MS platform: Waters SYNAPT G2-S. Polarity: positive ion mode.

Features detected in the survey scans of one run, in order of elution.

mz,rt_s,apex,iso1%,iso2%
584.473,557,7.1e3,33,-
814.588,557,5.5e3,50,17
250.178,557,1.4e3,-,-
551.417,557,1.2e3,35,-
573.399,557,1.0e3,-,-
791.491,557,9.6e2,47,-
266.173,557,6.9e2,-,-
841.582,557,5.8e2,-,-
173.079,557,3.9e2,-,-
465.319,557,3.9e2,-,-
640.499,557,3.6e2,-,-
540.447,558,7.2e3,27,-
496.420,558,6.7e3,-,-
864.677,558,2.2e3,59,-
479.394,558,1.9e3,-,-
511.360,558,1.5e3,-,-
522.381,558,7.5e2,-,-
731.491,558,7.4e2,-,-
835.523,558,7.0e2,-,-
636.474,558,6.1e2,-,-
775.522,558,3.5e2,-,-
435.368,559,5.8e3,-,-
452.394,559,4.9e3,-,-
555.387,559,4.8e3,40,-
594.457,559,4.4e3,34,6
309.279,559,4.2e3,24,-
347.316,559,3.6e3,-,-
325.272,559,3.4e3,-,-
571.361,559,2.9e3,-,-
703.439,559,2.2e3,43,-
385.272,559,2.2e3,-,-
369.297,559,2.1e3,-,-
533.405,559,1.9e3,42,-
151.097,559,1.7e3,-,-
747.465,559,1.6e3,43,22
665.483,559,1.6e3,41,-
458.472,559,1.4e3,-,-
550.430,559,1.0e3,-,-
429.298,559,9.5e2,-,-
495.353,559,6.6e2,-,-
728.552,559,6.4e2,48,-
577.334,559,5.9e2,-,-
718.565,559,5.3e2,-,-
474.308,559,4.4e2,-,-
337.104,559,4.4e2,-,-
825.607,559,3.7e2,-,-
677.481,559,3.5e2,-,-
599.413,561,4.2e3,17,-
615.386,561,3.9e3,40,17
577.432,561,3.5e3,39,-
659.413,561,3.0e3,32,-
621.457,561,2.5e3,47,-
643.440,561,2.2e3,-,-
687.465,561,1.5e3,-,-
709.510,561,9.7e2,59,-
776.539,561,6.9e2,56,-
552.635,561,4.4e2,-,-
754.535,561,4.0e2,-,-
684.527,561,3.7e2,-,-
733.504,561,3.5e2,-,-
794.634,562,9.1e2,68,-
847.663,562,4.0e2,-,-
750.614,563,6.9e2,-,-
909.712,563,5.5e2,-,-
565.314,563,4.3e2,-,-
425.410,563,3.4e2,-,-
469.353,564,5.0e2,-,-
904.692,565,1.5e3,66,-
677.472,565,4.4e2,-,-
355.284,566,2.2e3,-,-
544.457,566,2.0e3,-,-
516.426,566,1.9e3,-,-
814.576,566,1.7e3,65,-
327.253,566,1.7e3,-,-
395.207,566,1.0e3,-,-
789.629,566,8.9e2,30,-
733.564,566,8.9e2,-,-
830.545,566,7.8e2,-,-
313.274,566,7.5e2,-,-
522.383,566,7.2e2,-,-
649.479,566,6.1e2,-,-
801.637,566,5.4e2,-,-
819.611,566,5.3e2,-,-
408.368,566,5.2e2,-,-
751.611,566,4.7e2,-,-
798.561,566,4.4e2,-,-
714.535,566,4.3e2,-,-
882.688,566,4.2e2,-,-
425.327,566,3.8e2,-,-
678.478,566,3.8e2,-,-
649.412,566,3.8e2,-,-
715.547,566,3.8e2,-,-
635.489,566,3.5e2,-,-
502.377,566,3.5e2,-,-
550.416,567,7.9e2,-,-
626.481,567,7.7e2,-,-
705.506,567,7.6e2,-,-
240.232,567,5.7e2,-,-
526.431,567,5.4e2,-,-
775.619,567,5.3e2,-,-
308.207,567,5.3e2,-,-
484.255,567,4.9e2,-,-
665.504,567,4.9e2,-,-
522.602,567,4.8e2,-,-
720.523,567,4.5e2,-,-
759.555,567,4.2e2,-,-
629.501,567,4.1e2,-,-
813.603,567,4.1e2,-,-
761.580,567,3.9e2,59,-
656.544,567,3.9e2,-,-
1053.824,567,3.5e2,-,-
279.093,568,2.4e3,-,-
839.287,568,7.6e2,48,-
465.317,568,7.4e2,41,-
823.314,568,6.6e2,-,-
812.573,568,5.0e2,-,-
663.457,568,4.4e2,64,-
761.567,568,4.2e2,-,-
230.140,568,4.1e2,-,-
739.574,568,3.9e2,-,-
721.519,568,3.6e2,-,-
668.615,568,3.5e2,-,-
820.651,569,2.4e3,55,20
283.264,569,1.9e3,-,-
776.624,569,1.8e3,-,-
483.369,569,8.0e2,-,-
350.255,569,7.3e2,-,-
826.612,569,6.1e2,-,-
838.667,569,5.4e2,-,-
908.692,569,5.0e2,-,-
789.639,569,4.7e2,56,-
761.603,569,4.6e2,-,-
561.370,569,4.3e2,-,-
891.674,569,4.1e2,-,-
797.624,569,4.0e2,-,-
814.601,569,4.0e2,-,-
567.385,569,3.9e2,-,-
863.641,569,3.8e2,-,-
694.546,569,3.8e2,-,-
781.586,569,3.7e2,-,-
774.591,570,2.0e3,34,-
818.620,570,9.0e2,-,-
908.708,570,6.5e2,-,-
768.546,570,6.2e2,55,-
575.102,570,3.7e2,-,-
730.566,571,2.2e3,34,21
481.293,571,8.1e2,-,-
680.492,571,7.4e2,-,-
724.521,571,6.2e2,61,-
666.639,571,5.5e2,-,-
608.472,571,5.1e2,-,-
691.493,571,5.0e2,-,-
686.542,573,3.0e3,44,-
284.295,573,1.4e3,-,-
393.240,573,8.7e2,-,-
533.309,573,7.6e2,33,-
731.578,573,6.0e2,-,-
777.542,573,4.4e2,-,-
189.114,573,3.5e2,-,-
642.515,574,4.1e3,39,-
755.528,574,6.6e2,-,-
469.328,574,3.8e2,-,-
598.488,575,4.2e3,32,-
579.330,575,4.9e2,-,-
490.387,575,4.9e2,-,-
554.462,576,3.6e3,31,-
510.436,576,3.6e3,-,-
689.487,576,1.2e3,-,-
385.234,576,1.1e3,-,-
962.730,576,1.0e3,59,-
733.534,576,9.0e2,50,-
481.871,576,5.5e2,-,-
621.363,576,5.4e2,-,-
405.358,577,4.0e3,-,-
449.383,577,2.1e3,-,-
466.410,577,2.0e3,-,-
361.331,577,1.4e3,-,-
690.493,577,9.6e2,-,-
962.739,577,7.4e2,80,-
489.292,577,6.4e2,-,-
556.441,577,5.7e2,-,-
482.370,577,5.5e2,-,-
339.286,577,4.7e2,-,-
187.145,577,3.8e2,-,-
490.212,577,3.5e2,-,-
383.313,578,8.3e2,-,-
818.603,578,5.2e2,-,-
507.327,578,4.5e2,-,-
730.569,578,3.9e2,-,-
645.463,579,4.1e3,57,-
623.452,579,3.9e3,-,-
425.410,579,1.5e3,23,-
750.606,579,9.2e2,-,-
522.389,579,4.7e2,-,-
368.425,580,6.8e3,25,-
601.438,580,4.7e3,-,-
649.123,580,9.6e2,-,-
776.528,580,3.8e2,-,-
732.499,580,3.8e2,-,-
733.545,581,6.2e2,-,-
